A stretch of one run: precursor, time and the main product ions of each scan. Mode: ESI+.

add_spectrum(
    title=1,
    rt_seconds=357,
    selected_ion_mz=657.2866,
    mass_to_charge=[97.0626, 105.0332, 151.1470, 195.1137, 203.1796, 230.2270, 265.2080, 314.1662, 319.1866, 319.2469, 327.0092, 334.1775, 337.1052, 351.2020, 364.9673, 365.1326, 366.1407, 444.2888, 466.1930, 522.8500, 553.2661, 568.1472, 623.4249, 624.4493, 625.4478, 641.4351, 651.8748, 655.4113],
    h=[9, 9, 9, 9, 9, 9, 9, 9, 18, 9, 10, 9, 12, 9, 9, 100, 21, 11, 9, 9, 9, 9, 25, 13, 10, 12, 10, 10]
)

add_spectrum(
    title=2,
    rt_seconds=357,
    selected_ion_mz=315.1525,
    mass_to_charge=[95.0866, 101.0256, 105.0326, 106.0347, 107.0375, 127.0485, 149.0581, 150.0613, 154.0869, 173.1261, 177.0897, 191.1022, 205.1084, 221.1890, 233.0198, 277.0350, 285.1078, 291.8987, 292.0856, 295.2029, 313.1669, 313.3386],
    h=[4, 5, 19, 8, 5, 6, 100, 12, 5, 5, 6, 4, 5, 5, 5, 5, 5, 6, 6, 5, 9, 5]
)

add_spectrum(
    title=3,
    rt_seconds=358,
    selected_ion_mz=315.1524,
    mass_to_charge=[105.0312, 106.0355, 106.0852, 123.0158, 149.0575, 150.0626, 151.0614, 156.1073, 195.1414, 212.9988, 253.0218, 267.2289, 280.2308, 281.0934, 295.9308, 298.2748, 313.1688],
    h=[39, 5, 5, 5, 100, 15, 7, 5, 6, 7, 5, 5, 9, 6, 5, 5, 4]
)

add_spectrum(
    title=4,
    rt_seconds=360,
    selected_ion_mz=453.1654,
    mass_to_charge=[94.0735, 105.0307, 115.0737, 133.0840, 134.0882, 161.1302, 163.0742, 165.0222, 177.0894, 188.1034, 193.0282, 194.1097, 199.1249, 221.1389, 233.1887, 243.1551, 251.0808, 276.2712, 282.1847, 295.0655, 304.6924, 315.1793, 321.2430, 377.1610, 377.1938, 380.1051, 445.2701, 450.2807],
    h=[12, 40, 44, 17, 13, 11, 14, 12, 100, 14, 11, 11, 11, 12, 11, 11, 13, 12, 12, 11, 11, 19, 11, 12, 26, 12, 13, 14]
)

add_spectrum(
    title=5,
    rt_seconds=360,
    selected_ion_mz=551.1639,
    mass_to_charge=[105.0316, 149.0571, 150.0634, 163.0805, 193.0832, 194.0868, 341.1008, 385.1124, 526.9907],
    h=[36, 100, 7, 5, 36, 6, 10, 5, 7]
)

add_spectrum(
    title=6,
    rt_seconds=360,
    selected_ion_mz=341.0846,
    mass_to_charge=[105.0315, 106.0327, 111.0463, 149.0586, 152.0527, 163.0735, 164.0740, 179.0062, 189.1585, 261.2599, 325.1588, 327.1855, 339.1041, 339.1794, 339.2352, 339.2852],
    h=[48, 12, 9, 13, 6, 100, 6, 8, 7, 7, 5, 8, 10, 6, 6, 6]
)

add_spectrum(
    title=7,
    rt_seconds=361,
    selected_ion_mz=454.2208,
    mass_to_charge=[105.0314, 115.0731, 121.0622, 141.1134, 149.0935, 177.0883, 178.0914, 315.1789, 377.1905],
    h=[19, 19, 4, 4, 4, 100, 12, 14, 10]
)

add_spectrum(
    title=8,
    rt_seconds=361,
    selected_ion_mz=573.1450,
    mass_to_charge=[131.0687, 145.1028, 199.0659, 203.0266, 214.0621, 231.1238, 233.0717, 234.0859, 239.0492, 277.0879, 302.1676, 303.6763, 308.0714, 309.2100, 337.1028, 339.1057, 350.1520, 356.1599, 365.1345, 366.1410, 383.2395, 393.2207, 406.1943, 427.2197, 471.9327, 493.0686, 540.4805, 541.2434],
    h=[22, 24, 25, 21, 25, 18, 32, 19, 20, 18, 20, 18, 18, 20, 54, 19, 25, 22, 100, 59, 21, 19, 18, 21, 18, 19, 19, 21]
)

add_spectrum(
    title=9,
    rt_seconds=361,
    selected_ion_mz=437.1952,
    mass_to_charge=[105.0327, 106.0320, 115.0731, 122.0783, 124.0434, 165.0835, 177.0886, 178.0923, 199.0939, 215.1077, 266.1088, 285.2756, 287.0918, 292.1059, 307.1368, 315.1779, 341.2068, 357.2075, 377.2024, 378.1956, 387.2471, 407.0843, 421.3436, 434.2456, 435.0850],
    h=[22, 5, 24, 6, 6, 5, 100, 22, 6, 6, 5, 5, 6, 6, 6, 10, 5, 5, 6, 5, 6, 5, 5, 6, 5]
)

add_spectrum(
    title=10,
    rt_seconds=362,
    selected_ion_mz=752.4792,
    mass_to_charge=[107.0478, 121.0594, 163.0767, 177.1278, 196.1231, 197.0123, 221.1358, 251.0479, 253.0093, 259.2001, 277.2005, 287.1019, 343.1486, 360.1708, 362.2074, 364.1928, 365.1329, 366.1317, 387.2354, 402.2211, 435.0757, 468.3203, 514.7531, 531.3766, 604.2549, 722.8503, 735.4821, 736.4873],
    h=[33, 28, 29, 32, 32, 28, 33, 29, 32, 28, 35, 32, 43, 31, 28, 32, 100, 81, 32, 35, 32, 32, 36, 36, 31, 31, 47, 61]
)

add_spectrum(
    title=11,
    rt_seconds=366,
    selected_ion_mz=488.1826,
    mass_to_charge=[105.0314, 177.0888, 226.0838, 257.0663, 275.0775, 317.1306, 318.1313, 385.1151, 457.1716],
    h=[10, 6, 6, 7, 12, 100, 8, 5, 17]
)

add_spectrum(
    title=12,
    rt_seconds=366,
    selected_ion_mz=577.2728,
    mass_to_charge=[105.0333, 111.0419, 114.1006, 123.0411, 163.0725, 165.0885, 166.0914, 173.1365, 177.0901, 178.0920, 187.0153, 197.1546, 237.1900, 255.1552, 259.1526, 307.1855, 311.2094, 317.1367, 321.1074, 325.1172, 365.1331, 365.1799, 366.1370, 367.1353, 377.1958, 378.2118, 405.7054, 539.3301],
    h=[32, 16, 10, 12, 9, 9, 10, 9, 100, 27, 9, 11, 13, 11, 12, 11, 9, 18, 14, 10, 36, 9, 15, 15, 16, 11, 9, 11]
)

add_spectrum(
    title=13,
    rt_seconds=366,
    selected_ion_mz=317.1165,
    mass_to_charge=[105.0311, 106.0375, 111.0420, 123.0445, 129.0200, 133.0151, 141.0257, 147.0300, 149.0585, 150.0591, 159.0279, 166.9997, 177.0878, 178.0927, 185.0086, 203.0258, 215.0785, 221.0344, 256.1210, 257.0645, 273.1660, 275.0805, 276.0800, 281.0935, 286.1056, 290.0537, 295.0912, 315.2841],
    h=[34, 16, 8, 8, 12, 7, 8, 13, 100, 12, 8, 9, 52, 9, 8, 8, 8, 7, 9, 24, 14, 16, 8, 7, 8, 10, 9, 7]
)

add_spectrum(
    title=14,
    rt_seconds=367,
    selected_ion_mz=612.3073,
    mass_to_charge=[101.0588, 105.0323, 111.0417, 123.0402, 129.0525, 177.0891, 178.0926, 183.1017, 201.1089, 273.1660, 274.1701, 275.0793, 317.1299, 318.1348, 377.1932, 378.1943, 395.1997, 401.2139, 402.2188, 473.2730, 474.2716, 505.2350, 577.2984, 578.3005, 595.3086, 596.3133],
    h=[8, 27, 15, 5, 5, 100, 12, 5, 9, 39, 5, 7, 22, 4, 47, 11, 5, 45, 14, 17, 4, 7, 19, 10, 15, 11]
)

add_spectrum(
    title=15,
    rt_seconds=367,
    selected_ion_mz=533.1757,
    mass_to_charge=[105.0318, 163.0735, 362.1255, 363.1273, 381.0985, 399.1091, 503.1347, 504.1393],
    h=[12, 10, 100, 13, 4, 9, 16, 6]
)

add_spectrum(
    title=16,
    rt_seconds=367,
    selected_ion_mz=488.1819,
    mass_to_charge=[105.0323, 163.0726, 164.0759, 177.0875, 185.0071, 201.1132, 226.0837, 257.0674, 275.0780, 276.0728, 316.7614, 317.1305, 318.1349, 320.1307, 329.1231, 338.0448, 339.0459, 361.0828, 379.1107, 385.1166, 457.1715, 458.1769],
    h=[10, 6, 5, 16, 5, 4, 9, 9, 15, 6, 4, 100, 10, 8, 6, 6, 6, 5, 4, 7, 21, 10]
)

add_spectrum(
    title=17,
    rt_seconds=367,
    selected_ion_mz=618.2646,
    mass_to_charge=[106.0360, 111.0406, 129.0582, 137.0883, 155.1028, 163.0722, 177.0924, 178.0931, 183.0980, 201.1078, 219.0003, 275.9175, 303.1602, 317.1273, 321.1394, 329.2275, 365.1342, 381.1909, 400.1701, 440.2163, 445.2194, 447.2296, 449.2428, 582.3040, 601.3180, 602.3209, 603.3185, 603.4158],
    h=[16, 30, 14, 16, 16, 29, 29, 17, 30, 23, 14, 14, 15, 32, 16, 14, 20, 16, 16, 19, 15, 14, 14, 18, 100, 32, 34, 17]
)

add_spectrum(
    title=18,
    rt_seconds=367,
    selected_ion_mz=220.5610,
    mass_to_charge=[99.0431, 105.0318, 106.0338, 118.0040, 123.1151, 160.9854, 162.1133, 163.0726, 164.0759, 168.9813, 169.0537, 178.9999, 191.0503, 197.0087, 198.0138, 200.0555, 209.0018, 209.0630, 212.9813, 215.0170, 216.0183, 218.0658],
    h=[7, 91, 7, 5, 8, 18, 8, 67, 14, 7, 10, 22, 9, 34, 7, 20, 9, 100, 7, 11, 7, 55]
)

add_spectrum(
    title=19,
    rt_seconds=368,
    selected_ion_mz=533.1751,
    mass_to_charge=[105.0319, 163.0733, 362.1258, 363.1280, 381.0970, 399.1101, 503.1349, 504.1383, 521.1447],
    h=[12, 11, 100, 12, 6, 10, 12, 5, 5]
)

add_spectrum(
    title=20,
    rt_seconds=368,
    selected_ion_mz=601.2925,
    mass_to_charge=[101.0576, 105.0333, 111.0427, 112.0464, 129.0528, 137.0942, 183.0994, 201.1105, 202.1122, 203.1274, 236.0149, 255.1554, 261.1065, 262.1234, 273.1636, 276.1620, 365.1297, 366.1318, 383.2012, 400.0111, 401.2141, 402.2237, 420.0871, 427.7212, 429.2110, 432.2427, 455.2513],
    h=[22, 9, 56, 7, 13, 6, 15, 100, 19, 4, 5, 9, 7, 4, 6, 6, 27, 8, 4, 4, 10, 4, 5, 4, 4, 4, 6]
)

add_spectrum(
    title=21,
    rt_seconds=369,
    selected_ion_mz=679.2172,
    mass_to_charge=[337.1022, 338.1057, 365.1340, 366.1366],
    h=[44, 10, 100, 23]
)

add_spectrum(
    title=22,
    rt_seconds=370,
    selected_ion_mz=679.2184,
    mass_to_charge=[337.1029, 338.1067, 365.1329, 366.1371, 367.1331],
    h=[59, 10, 100, 22, 4]
)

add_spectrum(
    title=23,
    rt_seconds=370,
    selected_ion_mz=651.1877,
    mass_to_charge=[127.1135, 163.0766, 210.0323, 217.0454, 261.1025, 274.1176, 283.0939, 293.9848, 300.9042, 309.1607, 337.1018, 337.2138, 338.1071, 339.1152, 345.1848, 349.3900, 355.2114, 356.2088, 366.1345, 386.8640, 413.2289, 429.2566, 453.8147, 516.1166, 521.3103, 541.0911, 606.4075, 649.3994],
    h=[7, 6, 6, 7, 6, 6, 8, 6, 6, 6, 100, 6, 36, 12, 7, 9, 6, 6, 6, 6, 6, 6, 6, 7, 7, 6, 9, 6]
)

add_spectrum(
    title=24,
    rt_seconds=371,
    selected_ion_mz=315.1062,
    mass_to_charge=[98.9739, 99.0768, 105.0320, 106.0361, 110.0659, 139.1094, 149.0570, 150.0617, 151.0639, 163.0387, 177.0896, 179.1366, 193.1492, 207.1387, 226.0889, 254.0889, 263.2336, 270.9241, 278.1017, 281.0870, 285.0408, 295.1859, 296.2321, 307.0778],
    h=[5, 5, 22, 11, 5, 5, 100, 8, 6, 5, 6, 5, 5, 5, 7, 5, 4, 4, 5, 6, 5, 7, 5, 6]
)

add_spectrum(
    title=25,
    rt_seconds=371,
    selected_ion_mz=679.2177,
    mass_to_charge=[319.1956, 337.1024, 338.1047, 365.1332, 366.1361],
    h=[5, 53, 8, 100, 25]
)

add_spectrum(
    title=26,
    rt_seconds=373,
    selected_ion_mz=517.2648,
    mass_to_charge=[97.0979, 105.0639, 111.0380, 146.0937, 149.0936, 151.1080, 177.0010, 177.0874, 185.1360, 189.1614, 217.1216, 227.1874, 233.0685, 245.1340, 257.1341, 261.1539, 285.9445, 294.2133, 295.1450, 311.2413, 325.2466, 349.1746, 369.1308, 399.2921, 431.2774, 438.1585, 456.7674, 515.3751],
    h=[46, 41, 43, 52, 39, 43, 38, 46, 38, 38, 39, 38, 38, 73, 48, 38, 38, 39, 38, 41, 39, 41, 54, 45, 39, 39, 43, 100]
)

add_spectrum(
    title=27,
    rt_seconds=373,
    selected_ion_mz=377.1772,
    mass_to_charge=[105.0700, 136.9302, 163.0743, 177.0883, 178.0898, 192.0214, 203.0579, 208.8469, 234.0682, 235.0681, 236.0709, 248.1252, 250.0832, 275.2676, 297.2390, 298.2433, 299.1651, 306.9072, 322.0526, 327.2108, 331.1571, 343.2172, 355.2083, 359.2548, 374.2863, 375.1830, 375.2239],
    h=[7, 7, 16, 8, 7, 7, 8, 7, 7, 9, 10, 7, 7, 7, 100, 26, 7, 8, 8, 7, 7, 6, 6, 7, 8, 7, 42]
)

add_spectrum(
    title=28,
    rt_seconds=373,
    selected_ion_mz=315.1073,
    mass_to_charge=[91.0530, 105.0323, 106.0341, 125.1286, 145.0191, 146.1490, 149.0220, 149.0580, 150.0599, 151.0566, 161.1303, 162.1413, 163.0768, 173.1288, 177.0887, 178.0898, 228.1473, 259.2109, 264.1472, 267.0504, 279.2368, 296.3006, 297.2390, 313.1625, 313.2684, 313.3669],
    h=[6, 27, 5, 4, 5, 5, 8, 100, 18, 4, 4, 5, 5, 5, 10, 7, 6, 4, 5, 5, 4, 6, 4, 9, 6, 5]
)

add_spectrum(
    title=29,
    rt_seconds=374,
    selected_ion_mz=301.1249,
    mass_to_charge=[95.0847, 97.9658, 99.0175, 106.0372, 123.0424, 123.0777, 137.0978, 137.1327, 141.9802, 149.0936, 170.0713, 177.0891, 179.0941, 195.0972, 207.1008, 221.0620, 223.1242, 227.0885, 244.2570, 257.2744, 258.2384, 263.1594, 267.2357, 275.0368, 284.1721, 284.2157, 294.0565, 295.9004],
    h=[83, 67, 52, 43, 50, 57, 60, 52, 52, 52, 62, 100, 81, 50, 52, 50, 50, 67, 45, 55, 50, 67, 48, 45, 45, 48, 48, 57]
)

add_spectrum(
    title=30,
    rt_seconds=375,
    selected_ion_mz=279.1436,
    mass_to_charge=[91.0505, 109.0982, 111.1176, 118.0764, 121.0266, 123.0799, 135.1193, 149.0210, 150.0244, 153.0129, 154.1265, 175.1543, 179.1367, 213.9198, 219.1978, 223.0886, 235.0578, 245.2264, 246.2404, 257.1341, 259.1145, 263.2304, 268.0716],
    h=[4, 4, 5, 5, 23, 4, 5, 100, 16, 5, 4, 5, 5, 12, 4, 11, 4, 10, 4, 4, 5, 4, 6]
)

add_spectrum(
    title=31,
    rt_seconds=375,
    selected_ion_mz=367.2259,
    mass_to_charge=[365.1341],
    h=[100]
)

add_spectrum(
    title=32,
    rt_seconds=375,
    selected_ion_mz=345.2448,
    mass_to_charge=[105.0320, 106.0355, 106.0710, 123.1152, 129.0524, 163.0731, 164.0759, 255.1962, 300.1529, 321.0080],
    h=[59, 4, 4, 5, 11, 100, 12, 4, 4, 4]
)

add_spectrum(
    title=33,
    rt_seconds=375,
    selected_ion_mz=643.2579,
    mass_to_charge=[105.0313, 107.9673, 109.0649, 121.0962, 131.9511, 141.0696, 153.0842, 189.1122, 227.1335, 235.1249, 277.1709, 313.1207, 316.1147, 324.2184, 337.1063, 338.1035, 365.1329, 366.1369, 366.1954, 367.1405, 397.3795, 427.3269, 463.3259, 483.1815, 505.7939, 557.8308, 583.4135, 640.4034],
    h=[6, 6, 6, 6, 5, 6, 5, 5, 5, 5, 4, 4, 4, 5, 8, 5, 100, 42, 4, 10, 5, 6, 5, 5, 6, 5, 5, 6]
)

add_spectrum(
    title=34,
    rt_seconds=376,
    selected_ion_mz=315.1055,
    mass_to_charge=[105.0321, 105.0680, 149.0280, 149.0582, 150.0603, 163.1454, 177.0897, 187.0046, 219.0918, 249.0342, 249.2539, 260.0948, 263.2360, 279.2264, 287.9450, 298.1310, 299.2271, 313.1574],
    h=[27, 6, 6, 100, 22, 6, 6, 6, 7, 6, 6, 7, 5, 6, 6, 8, 6, 5]
)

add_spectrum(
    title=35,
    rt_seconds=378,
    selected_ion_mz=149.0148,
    mass_to_charge=[89.9355, 97.9638, 103.0580, 105.0304, 106.0350, 121.0232, 122.0239, 130.0056, 131.0482],
    h=[32, 31, 31, 100, 25, 62, 37, 29, 34]
)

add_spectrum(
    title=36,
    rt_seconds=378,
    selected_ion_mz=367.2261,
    mass_to_charge=[365.1335],
    h=[100]
)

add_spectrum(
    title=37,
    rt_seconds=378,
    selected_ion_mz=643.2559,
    mass_to_charge=[105.0394, 149.0567, 173.0476, 179.0860, 235.0607, 237.0247, 264.2408, 266.9430, 267.1282, 293.1739, 327.1602, 337.0947, 355.1625, 365.1334, 366.1367, 367.2411, 385.9844, 392.6769, 393.6743, 404.0014, 440.7548, 482.2551, 490.2208, 530.9368, 564.0601, 602.5407, 623.3377, 627.4631],
    h=[7, 8, 5, 6, 6, 6, 5, 7, 7, 6, 6, 6, 5, 100, 37, 17, 5, 7, 5, 8, 7, 6, 7, 6, 6, 6, 7, 7]
)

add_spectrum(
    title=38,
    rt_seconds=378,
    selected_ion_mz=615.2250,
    mass_to_charge=[107.0828, 119.0809, 133.0793, 161.0317, 192.0681, 193.0999, 207.1150, 221.0471, 229.9194, 265.9240, 275.1619, 307.9632, 337.1006, 338.1024, 339.1101, 378.2042, 392.8897, 401.2209, 408.3369, 425.2959, 445.1567, 458.6514, 466.2059, 472.2481, 500.2509, 563.4653, 595.3915, 596.3847],
    h=[9, 10, 10, 10, 12, 8, 9, 10, 8, 8, 8, 8, 100, 40, 15, 11, 14, 9, 9, 8, 8, 11, 10, 8, 8, 9, 10, 17]
)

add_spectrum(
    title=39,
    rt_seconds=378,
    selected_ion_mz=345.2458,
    mass_to_charge=[101.0588, 105.0316, 106.0351, 107.0416, 111.0409, 112.0451, 127.1448, 129.0533, 129.0756, 163.0736, 164.0772, 165.0811, 183.0954, 190.1551, 212.0771, 237.2145, 255.1929, 256.1947, 263.1012, 302.1443, 324.1000, 327.0739, 343.3217],
    h=[13, 33, 9, 4, 11, 5, 8, 36, 5, 100, 7, 5, 7, 5, 5, 4, 30, 5, 5, 5, 5, 5, 4]
)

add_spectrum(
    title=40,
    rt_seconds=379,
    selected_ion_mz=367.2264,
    mass_to_charge=[365.1338],
    h=[100]
)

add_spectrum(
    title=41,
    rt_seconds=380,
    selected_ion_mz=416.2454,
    mass_to_charge=[133.0845, 135.0984, 146.0888, 149.0219, 151.0935, 199.1586, 231.2206, 257.2455, 273.1720, 313.1943, 319.2804, 320.2853, 321.2857, 330.1049, 336.3144, 343.2503, 371.0659, 379.2547, 393.2129, 414.2924],
    h=[23, 6, 8, 6, 33, 7, 6, 12, 6, 8, 100, 24, 9, 10, 11, 8, 7, 4, 6, 8]
)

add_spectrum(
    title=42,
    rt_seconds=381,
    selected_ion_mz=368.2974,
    mass_to_charge=[106.0837, 163.0633, 189.0902, 252.2035, 282.1446, 292.0924, 305.0985, 307.2608, 329.1844, 345.2089, 350.3036, 365.1353, 366.1367, 366.2827],
    h=[53, 4, 4, 5, 5, 5, 4, 22, 5, 9, 9, 10, 100, 4]
)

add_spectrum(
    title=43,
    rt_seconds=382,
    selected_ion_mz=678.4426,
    mass_to_charge=[91.0533, 131.0869, 336.1955, 337.1013, 338.1073, 339.1101, 365.1349, 366.1403, 648.9056, 661.4566],
    h=[5, 4, 4, 62, 16, 8, 100, 24, 4, 5]
)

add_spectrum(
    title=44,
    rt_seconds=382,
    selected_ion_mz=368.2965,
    mass_to_charge=[93.0715, 95.0827, 103.0520, 106.0842, 107.0854, 126.0934, 165.1295, 177.0855, 177.1596, 213.1062, 227.1228, 236.1318, 244.1029, 250.1240, 274.9344, 307.1439, 307.2608, 308.2578, 327.1952, 331.2763, 341.2399, 345.2045, 347.1830, 350.3141, 353.2430, 365.1314, 366.1373, 366.2408],
    h=[8, 7, 7, 99, 6, 8, 7, 6, 7, 6, 5, 6, 6, 7, 6, 7, 14, 6, 4, 6, 7, 9, 7, 5, 6, 10, 100, 7]
)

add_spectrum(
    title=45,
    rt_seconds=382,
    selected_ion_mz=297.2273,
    mass_to_charge=[109.1010, 123.0842, 135.1169, 141.1268, 167.1066, 169.1568, 170.1606, 177.0882, 183.1350, 183.1725, 184.1386, 185.1413, 193.1564, 233.2236, 251.2351, 252.2350, 257.2450, 259.1987, 262.2225, 279.2245, 280.2358, 283.1707, 295.1551],
    h=[5, 4, 7, 9, 6, 20, 6, 5, 100, 8, 15, 4, 5, 10, 55, 18, 9, 5, 6, 9, 6, 4, 4]
)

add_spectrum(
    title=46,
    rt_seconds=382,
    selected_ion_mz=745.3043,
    mass_to_charge=[101.0585, 105.0318, 111.0399, 142.1247, 165.0861, 177.0930, 178.0938, 201.1086, 231.1117, 247.2073, 248.8615, 279.1602, 281.2069, 290.0200, 378.1913, 403.2800, 419.1708, 522.2229, 599.2664, 603.3221, 623.3022, 695.9930, 708.3683, 710.5342, 735.8117, 741.3889, 742.4015, 743.4214],
    h=[33, 48, 39, 29, 30, 100, 30, 59, 30, 36, 33, 29, 30, 28, 36, 31, 31, 29, 29, 29, 34, 29, 34, 29, 31, 34, 30, 33]
)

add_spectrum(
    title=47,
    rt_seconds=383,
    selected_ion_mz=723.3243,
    mass_to_charge=[105.0322, 111.0431, 177.0896, 178.0923, 183.1207, 201.1084, 247.2038, 255.1536, 273.1602, 274.1734, 365.1358, 366.1345, 377.1942, 378.1993, 379.1533, 380.1536, 395.1974, 401.2143, 402.2195, 505.2437, 577.2961, 578.2990, 595.3098, 601.3161, 602.3251, 705.4769, 706.3467, 706.4882],
    h=[28, 28, 66, 10, 9, 53, 10, 8, 23, 9, 16, 12, 100, 19, 22, 16, 10, 42, 24, 9, 54, 15, 10, 16, 11, 24, 13, 11]
)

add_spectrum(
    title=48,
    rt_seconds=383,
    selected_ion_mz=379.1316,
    mass_to_charge=[105.0292, 141.0223, 159.0272, 166.9972, 173.1287, 177.0872, 189.1612, 195.1176, 215.0144, 227.0614, 266.9496, 276.0828, 293.0956, 317.1185, 320.1341, 353.1907, 376.2444, 377.2945],
    h=[100, 49, 63, 54, 54, 57, 63, 66, 54, 57, 54, 54, 57, 77, 60, 57, 71, 54]
)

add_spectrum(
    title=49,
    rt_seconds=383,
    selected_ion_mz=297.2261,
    mass_to_charge=[105.0679, 109.0990, 119.0852, 121.0994, 123.0776, 123.1130, 131.0871, 133.0977, 135.1162, 137.0925, 141.1276, 149.1323, 153.1255, 154.1267, 169.1575, 177.0907, 181.1143, 183.1362, 184.1393, 233.2230, 234.2258, 251.2344, 252.2369, 261.2209, 273.8870, 279.2294, 280.2352, 281.2502],
    h=[11, 12, 9, 29, 11, 16, 11, 9, 15, 9, 18, 21, 61, 11, 33, 10, 15, 100, 24, 19, 18, 74, 11, 12, 9, 52, 30, 10]
)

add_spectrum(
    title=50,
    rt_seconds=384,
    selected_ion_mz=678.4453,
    mass_to_charge=[121.0677, 177.1136, 337.1019, 338.1048, 365.1334, 366.1351, 367.1418, 379.1469, 380.1505, 661.4558, 662.4479],
    h=[7, 4, 56, 10, 100, 14, 6, 7, 4, 13, 11]
)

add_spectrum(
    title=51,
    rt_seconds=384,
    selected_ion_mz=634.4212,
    mass_to_charge=[106.0688, 111.0840, 121.0611, 131.1096, 134.0950, 149.1323, 151.1001, 155.1054, 195.1192, 213.0714, 217.1888, 309.1960, 315.1077, 318.1360, 320.2229, 321.0968, 337.1021, 338.1026, 339.1642, 341.2030, 361.2016, 375.1919, 491.2786, 545.3445, 578.1854, 609.4464, 617.4258, 618.4232],
    h=[12, 14, 21, 16, 14, 17, 13, 13, 12, 15, 12, 13, 14, 12, 13, 13, 100, 26, 18, 12, 15, 14, 23, 12, 13, 12, 59, 41]
)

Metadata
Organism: Homo sapiens
Mass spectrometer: maXis
Material: skin swab
Dataset: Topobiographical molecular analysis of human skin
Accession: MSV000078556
